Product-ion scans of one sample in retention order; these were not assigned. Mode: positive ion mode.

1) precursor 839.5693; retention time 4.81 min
- High: 839.5692
- Low: 836.6156 835.6171

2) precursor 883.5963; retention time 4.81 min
- High: 883.5960
- Low: 880.6508 879.6425

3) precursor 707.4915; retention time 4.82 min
- High: 707.4919
- Low: 365.1374

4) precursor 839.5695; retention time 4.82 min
- High: 839.5690
- Low: 836.6239 835.6171

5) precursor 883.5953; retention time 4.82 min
- High: 883.5958
- Low: 880.6563 879.6428

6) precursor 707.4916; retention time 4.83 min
- High: 707.4913
- Low: 704.5425

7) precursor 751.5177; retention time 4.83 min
- High: 751.5176
- Low: 747.5685

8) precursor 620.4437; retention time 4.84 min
- High: 620.4419
- Low: 540.0051 477.9930

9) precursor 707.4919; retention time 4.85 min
- High: 707.4913
- Low: 704.5405

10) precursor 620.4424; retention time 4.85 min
- High: 620.4427
- Low: 540.0068 477.9889

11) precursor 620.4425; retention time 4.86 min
- High: 620.4426
- Low: 540.0060

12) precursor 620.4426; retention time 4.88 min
- High: 620.4427
- Low: 540.0044

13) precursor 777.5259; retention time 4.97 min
- High: 445.2333 355.2827
- Mid: 446.2361 356.2873
- Low: 777.5264 775.5656 775.4867 775.4091 774.5649 773.5052 721.5079 661.3453 461.2245 447.2411 445.1117 423.2589 414.3578 403.2172 389.1734 357.2991 337.1028 315.2923 315.0979 303.2379 269.1338 263.2389 251.0901 219.8776 197.1493 193.1138 184.0673 177.1024 166.0576 133.1038 133.0829 125.1307

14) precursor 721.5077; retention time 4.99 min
- High: 721.5074
- Low: 719.5064 719.4396 718.5518 718.4929 716.5539 709.8947 702.4330 663.4551 535.3176 504.3305 468.2631 403.1742 385.1846 345.2454 338.1049 337.1033 144.0650 133.0834 113.1300

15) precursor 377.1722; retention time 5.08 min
- High: 377.1753
- Mid: 195.1207
- Low: 375.3107 375.2535 359.2902 356.1181 330.2384 323.0987 319.1713 306.2239 269.1047 255.1348 254.0762 196.1234 193.1555 183.2104 153.0909 150.0651 149.0566 145.0243 133.0862 105.0303 89.0526 85.0991

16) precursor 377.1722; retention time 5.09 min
- High: 377.1728
- Low: 375.2897 375.2325 362.2621 361.2904 359.2570 354.6691 348.3187 331.1174 287.1497 286.1939 245.1474 229.0136 228.2273 223.1276 217.1058 211.1644 207.0660 195.1343 195.0974 178.1106 177.1089 167.1383 157.0120 154.0474 151.0909 149.0555 145.0957 145.0277 135.0370 127.0709 111.1178 89.0551 83.0813

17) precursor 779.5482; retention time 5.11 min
- High: 779.5490
- Low: 777.5346 777.4878 776.5219 775.4854 772.6356 770.4606 758.0569 754.4256 752.9470 700.4123 673.4831 671.3752 570.7766 533.3380 521.3651 498.3532 465.3039 453.2400 451.2825 423.1965 421.2377 369.2997 365.1296 363.2006 349.1965 338.1651 337.1031 320.1793 311.3112 291.2625 267.0996 227.1215 214.1762 181.0021 133.0853

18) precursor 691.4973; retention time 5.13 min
- High: 691.4953
- Low: 689.8307 689.7377 689.5446 689.4326 688.8531 688.4211 688.3772 687.4046 675.3601 658.1883 592.1328 507.3775 451.2737 451.2383 443.3039 429.2823 425.3975 420.2358 415.2542 374.3079 365.1315 351.2194 345.2416 338.1302 337.1081 308.2171 283.2680 249.1462 227.1296 213.0701 211.0966 191.0499 154.0784 151.1107 87.0523

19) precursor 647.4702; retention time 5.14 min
- High: 647.4704
- Mid: 337.1030
- Low: 645.4818 645.4080 645.3426 645.0211 644.9478 644.8887 644.0094 583.3340 555.3660 530.0955 509.3633 478.7698 475.3376 452.0513 441.3674 409.2648 345.2444 345.1916 338.1135 337.1489 333.2154 333.1192 326.1874 323.2608 302.8488 288.9374 281.1531 262.1533 223.1398 217.0991 211.0968 185.0665 148.0618 136.0437

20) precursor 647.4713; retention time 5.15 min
- High: 647.4681
- Mid: 337.1048
- Low: 645.8965 645.4448 645.3981 644.5892 644.4943 644.4351 644.4017 644.0046 544.0305 531.3600 521.9706 503.2916 486.3713 481.3383 477.6544 469.3618 460.3772 440.3597 436.3647 393.3022 349.2900 338.1154 333.2372 305.1767 293.2125 281.2468 281.1398 241.2128 221.1126 199.1409 183.1380 171.0115 164.9237 149.0611

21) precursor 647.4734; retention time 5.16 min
- High: 647.4697
- Mid: 337.1056
- Low: 645.5285 645.4351 645.3873 644.4415 644.4052 644.0063 633.4213 609.4895 609.4452 609.4075 609.3193 593.3903 577.4066 487.2692 466.3969 457.3635 420.3442 390.2600 365.1341 363.2220 338.1122 334.1494 321.1680 247.2143 229.1591 227.1425 223.1336 196.0914 191.1040 177.1054 170.1043 157.0495 151.1082 133.0880

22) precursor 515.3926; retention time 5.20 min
- High: 515.3911
- Low: 513.3544 513.2429 512.5601 512.3079 511.3473 496.3499 481.3528 455.3144 453.3666 452.3250 445.2136 441.3279 431.3051 399.2834 398.2757 397.2766 373.2397 369.2509 361.2488 341.2498 331.2395 315.1887 303.1883 278.1816 277.2159 243.2096 238.0037 209.0760 202.1382 201.1435 177.1080 173.1358 105.0287 97.0989 93.0624

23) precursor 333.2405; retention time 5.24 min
- High: 333.2408
- Low: 331.3247 313.2643 305.2898 305.2639 271.2667 259.1187 255.2039 240.2845 240.2332 207.1470 182.1533 149.0628 149.0370 147.0973 133.0854 91.0441 89.0472

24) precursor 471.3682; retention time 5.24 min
- High: 471.3648
- Low: 469.3639 468.7821 468.3227 456.3475 455.3563 455.3033 453.3392 439.3497 438.3478 437.3367 435.3297 429.3849 412.3273 411.3254 400.2884 368.2932 343.1320 340.3110 310.1404 307.2587 299.2614 283.1646 281.2624 277.2076 273.2259 245.2229 223.1326 219.1776 219.1378 197.0793 189.1239 149.1263 125.1291 109.0986 105.0687

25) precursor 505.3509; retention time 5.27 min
- High: 505.3491
- Low: 503.3777 503.3279 502.3845 501.4077 467.3407 463.3195 463.2814 435.3391 429.2986 426.3452 418.1890 357.4106 354.1981 341.2918 327.2040 254.9549 247.2047 245.1489 241.1536 241.1091 219.1771 215.1244 212.1301 211.0970 201.1589 191.0998 185.1319 179.1015 164.0799 137.0917 123.0842 93.0551 89.0548 81.0640 81.0252

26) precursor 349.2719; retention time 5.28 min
- High: 349.2708
- Mid: 347.2541
- Low: 347.1758 343.1527 341.7795 333.2626 305.1376 276.2300 251.2035 183.0738

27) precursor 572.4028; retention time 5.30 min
- High: 569.4064
- Mid: 570.4651 570.4045 337.1082 215.1422 186.1225 175.1279 157.1020 117.0866
- Low: 515.2675 503.2718 498.3473 487.3444 447.3162 430.2711 424.3812 417.2140 407.3071 398.3546 379.1801 315.2207 302.1984 299.1783 291.1546 283.1587 273.1862 272.1557 233.1751 215.0738 187.1275 173.1158 127.1105 101.0924 89.0534 85.0936 81.0261

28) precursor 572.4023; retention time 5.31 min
- High: 570.4127 569.4029
- Mid: 393.3425 389.2513 337.1067
- Low: 570.8429 555.3643 553.4416 515.2610 507.3197 506.3466 505.3543 490.2236 435.2420 407.3000 394.3476 339.1250 313.1991 309.2274 300.0528 291.7177 275.1657 273.1882 243.1533 239.1796 206.1388 183.2101 175.1312 166.1224 157.0933 147.0794 117.0880 81.0225

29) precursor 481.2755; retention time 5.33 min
- High: 481.2799 443.3512
- Mid: 479.4055 479.3513 479.2553 461.3714 444.3611 425.3364 401.3459
- Low: 462.3765 460.3693 443.0268 426.3603 424.3260 423.2035 405.3556 400.3111 375.3311 341.2271 317.1783 307.3055 285.2769 285.1868 281.1030 231.1354 209.1387 207.0989 205.0842 197.2232 189.0928 177.1052 165.0799 133.0979 132.0759 129.1247 97.1000

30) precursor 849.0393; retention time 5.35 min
- High: 849.0374
- Mid: 846.6055 283.2649
- Low: 847.5012 846.5623 846.0641 845.5706 845.4988 844.5272 831.4224 770.6277 769.6627 751.1106 589.4818 559.8629 559.2856 534.9743 531.3630 525.2874 507.3446 505.3728 467.4438 423.1096 422.2133 421.2367 417.2098 390.8798 367.9350 365.1317 355.0776 277.2128 255.0663 208.1141 189.1097 177.1113 133.0821

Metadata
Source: Homo sapiens
MS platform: maXis
This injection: material: skin; clinical group: healthy
Project: DrugMetabolism
Accession: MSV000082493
